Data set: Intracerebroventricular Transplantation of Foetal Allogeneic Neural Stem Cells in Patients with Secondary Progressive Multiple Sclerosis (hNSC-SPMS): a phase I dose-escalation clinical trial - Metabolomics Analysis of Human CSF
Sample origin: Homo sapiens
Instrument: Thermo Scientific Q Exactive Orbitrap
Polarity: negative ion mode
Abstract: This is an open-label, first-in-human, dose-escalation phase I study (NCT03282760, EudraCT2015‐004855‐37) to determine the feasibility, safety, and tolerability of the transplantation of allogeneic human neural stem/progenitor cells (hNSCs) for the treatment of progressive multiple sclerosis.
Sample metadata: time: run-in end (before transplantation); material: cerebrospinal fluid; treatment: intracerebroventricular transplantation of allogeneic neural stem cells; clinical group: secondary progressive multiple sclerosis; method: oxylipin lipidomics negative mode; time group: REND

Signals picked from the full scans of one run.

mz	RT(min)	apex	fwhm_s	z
127.0385	3.07	2.3e4	3	-
375.0247	3.08	1.3e5	3	1
357.0142	3.08	6.5e4	4	1
229.1443	3.10	1.2e5	7	1
315.0581	3.11	1.7e5	2	-
291.0161	3.11	7.5e4	2	-
403.9460	3.11	6.3e4	2	-
300.0436	3.11	3.9e4	2	-
316.0571	3.11	3.3e4	2	-
405.9429	3.11	2.8e4	2	-
295.1553	3.11	2.7e4	3	-
173.1175	3.11	1.1e5	34	-
351.0347	3.11	7.1e4	2	-
413.9748	3.11	3.9e4	2	-
439.1529	3.11	3.6e4	8	-
353.0313	3.11	3.0e4	2	-
139.0059	3.11	3.0e4	71	-
385.0214	3.11	2.6e4	2	-
317.0545	3.11	2.1e4	2	-
359.0222	3.11	2.0e4	2	-
239.0923	3.12	1.0e5	2	-
195.1021	3.12	3.7e4	4	-
511.2915	3.12	2.1e4	2	-
204.9399	3.13	2.6e4	45	-
461.1476	3.14	1.0e5	2	-
539.1642	3.14	6.0e4	2	1
249.1132	3.14	5.4e4	4	-
515.2027	3.14	3.6e4	2	-
463.1457	3.14	2.5e4	2	-
506.1126	3.14	2.1e4	2	-
503.1146	3.15	5.3e4	2	1
533.1471	3.15	3.0e4	2	-
217.1122	3.15	3.7e4	44	-
256.1918	3.15	2.1e4	2	-
221.1180	3.16	1.2e5	7	1
127.0388	3.16	2.4e4	7	-
289.1059	3.17	4.6e4	7	-
223.1336	3.20	2.6e5	2	1
315.1813	3.21	7.6e4	4	1
215.1649	3.21	6.6e4	7	-
209.1542	3.22	1.9e5	3	1
253.1445	3.22	9.8e4	3	1
271.1915	3.22	2.5e4	9	-
321.1321	3.23	3.3e4	3	-
373.0453	3.27	3.0e5	5	1
176.9614	3.27	2.0e4	30	-
299.0267	3.27	2.7e5	6	-
193.0864	3.27	1.9e5	3	1
255.0545	3.27	4.4e4	3	-
301.0235	3.27	4.1e4	6	-
427.0326	3.27	2.3e4	5	-
241.2171	3.27	1.9e4	53	-
316.0571	3.28	1.5e5	3	-
413.9749	3.28	8.3e4	3	-
467.1606	3.28	5.5e4	23	-
359.0215	3.28	4.2e4	3	-
399.0098	3.28	3.3e4	2	-
684.0352	3.28	3.3e4	1	-
293.0129	3.28	3.3e4	2	-
405.0891	3.28	2.5e4	3	-
463.9572	3.28	2.4e4	3	-
359.0022	3.28	2.3e4	2	-
283.1917	3.28	2.2e4	20	-
385.0240	3.28	2.8e5	3	1
300.0430	3.28	2.1e5	2	-
272.9925	3.28	1.1e5	2	-
403.9460	3.28	1.1e5	3	1
454.9814	3.28	1.0e5	2	-
686.0130	3.28	9.9e4	2	1
227.9859	3.28	9.8e4	2	-
321.0301	3.28	9.1e4	2	-
418.9621	3.28	8.8e4	3	-
301.0406	3.28	8.2e4	2	-
434.9912	3.28	7.9e4	2	-
399.1939	3.28	7.8e4	3	-
245.9965	3.28	7.6e4	2	-
370.9773	3.28	7.3e4	2	-
371.9752	3.28	6.8e4	3	-
461.9597	3.28	6.3e4	3	-
317.6262	3.28	6.2e4	2	-
436.9706	3.28	6.0e4	1	-
292.0150	3.28	5.7e4	2	-
300.0257	3.28	4.7e4	7	-
431.0308	3.28	4.2e4	3	-
409.9318	3.28	3.6e4	2	-
446.9943	3.28	3.5e4	3	-
223.3758	3.28	2.9e4	4	-
222.6798	3.28	2.9e4	3	-
410.9298	3.28	2.8e4	1	-
368.9775	3.28	2.6e4	2	-
559.9961	3.28	2.6e4	2	-
408.9330	3.28	2.5e4	2	-
282.9949	3.28	2.3e4	3	-
383.0332	3.28	2.2e4	2	-
367.0349	3.28	2.1e4	2	-
228.9659	3.28	2.1e4	1	-
547.1484	3.28	2.0e4	2	-
320.0327	3.29	2.5e5	2	1
479.1606	3.29	2.3e5	3	1
287.0446	3.29	1.7e5	2	-
227.1650	3.29	1.2e5	7	1
301.0056	3.29	1.1e5	3	-
375.0246	3.29	1.1e5	3	1
419.9603	3.29	1.1e5	3	-
357.0142	3.29	1.0e5	3	1
421.0843	3.29	9.5e4	2	1
154.9463	3.29	9.4e4	2	-
208.9752	3.29	9.3e4	2	-
527.0206	3.29	8.7e4	2	1
228.9834	3.29	7.5e4	2	-
420.9585	3.29	7.4e4	2	1
400.9892	3.29	6.4e4	3	-
246.9941	3.29	6.3e4	2	-
397.0034	3.29	5.4e4	2	-
416.9620	3.29	5.3e4	2	-
364.9312	3.29	5.2e4	2	-
385.0117	3.29	5.0e4	2	-
561.9755	3.29	5.0e4	3	-
453.0124	3.29	4.8e4	3	-
594.1233	3.29	4.7e4	99	-
743.1402	3.29	4.3e4	88	-
573.1092	3.29	3.7e4	96	1
393.0531	3.29	3.7e4	2	-
255.1966	3.29	3.6e4	144	-
507.0307	3.29	3.6e4	2	-
215.0044	3.29	3.3e4	3	-
487.9479	3.29	3.2e4	3	1
210.9550	3.29	3.1e4	2	-
377.0038	3.29	3.1e4	1	-
468.9766	3.29	2.9e4	3	-
435.0988	3.29	2.8e4	2	-
267.0724	3.29	2.8e4	104	-
405.0527	3.29	2.8e4	2	-
486.9499	3.29	2.5e4	3	-
226.0289	3.29	2.5e4	3	-
522.0834	3.29	2.5e4	7	-
288.0442	3.29	2.4e4	1	-
584.1388	3.29	2.3e4	88	-
345.0316	3.29	2.3e4	2	-
355.0288	3.29	2.3e4	1	-
415.0143	3.29	2.0e4	2	-
259.1190	3.29	1.9e4	13	-
118.9256	3.29	6.3e4	14	-
671.0994	3.29	2.4e4	7	-
270.2157	3.29	2.2e4	88	-
261.0985	3.30	2.5e4	12	-
359.0843	3.30	2.1e4	7	-
127.0388	3.32	2.6e4	8	-
323.8846	3.32	1.9e4	4	-
177.0913	3.33	3.3e4	5	-
173.0298	3.33	2.4e4	71	-
410.2218	3.34	2.9e5	2	1
464.2767	3.34	9.2e4	2	1
534.2280	3.34	5.4e4	3	1
285.2071	3.34	2.9e4	8	-
478.2924	3.34	2.3e4	2	-
256.2363	3.34	2.1e4	65	-
137.0264	3.35	2.3e4	67	-
330.2369	3.36	4.1e4	3	-
378.1672	3.36	2.0e4	2	-
304.9144	3.37	3.4e4	67	-
160.9733	3.37	2.1e4	55	-
329.2335	3.38	1.9e5	3	-
387.0975	3.38	4.9e4	74	-
373.9529	3.38	2.3e5	6	-
582.1415	3.38	1.1e5	101	-
199.1333	3.38	9.6e4	108	-
371.0661	3.38	9.4e4	75	-
656.1604	3.39	2.0e5	133	-
484.9994	3.39	2.0e5	5	-
255.2330	3.39	1.4e5	87	-
375.0236	3.39	8.8e4	7	-
146.9599	3.39	2.5e5	3	-
411.2388	3.39	2.3e5	2	-
192.9805	3.39	1.6e5	3	-
530.0427	3.39	1.4e5	3	-
158.9776	3.39	1.2e5	160	-
221.0483	3.40	2.3e5	2	-
510.1192	3.40	1.4e5	42	-
225.7574	3.40	1.3e5	4	-
583.1387	3.40	9.7e4	7	-
150.0078	3.40	2.7e5	3	-
242.0383	3.40	2.7e5	3	-
445.0846	3.40	2.0e5	10	-
277.0335	3.40	1.8e5	3	-
146.9222	3.40	1.4e5	2	-
384.9498	3.40	1.2e5	3	-
223.6773	3.41	2.7e5	4	-
275.0364	3.41	2.6e5	5	-
151.0051	3.41	2.1e5	3	-
463.2339	3.41	2.0e5	6	-
593.1223	3.41	1.6e5	7	-
409.9698	3.41	1.2e5	4	-
114.9328	3.41	1.0e5	165	-
203.0595	3.41	1.6e5	37	-
121.0282	3.41	1.2e5	26	-
382.9493	3.41	9.9e4	4	-
143.0703	3.41	9.6e4	176	-
355.0284	3.42	2.9e5	5	-
342.9823	3.42	1.2e5	4	-
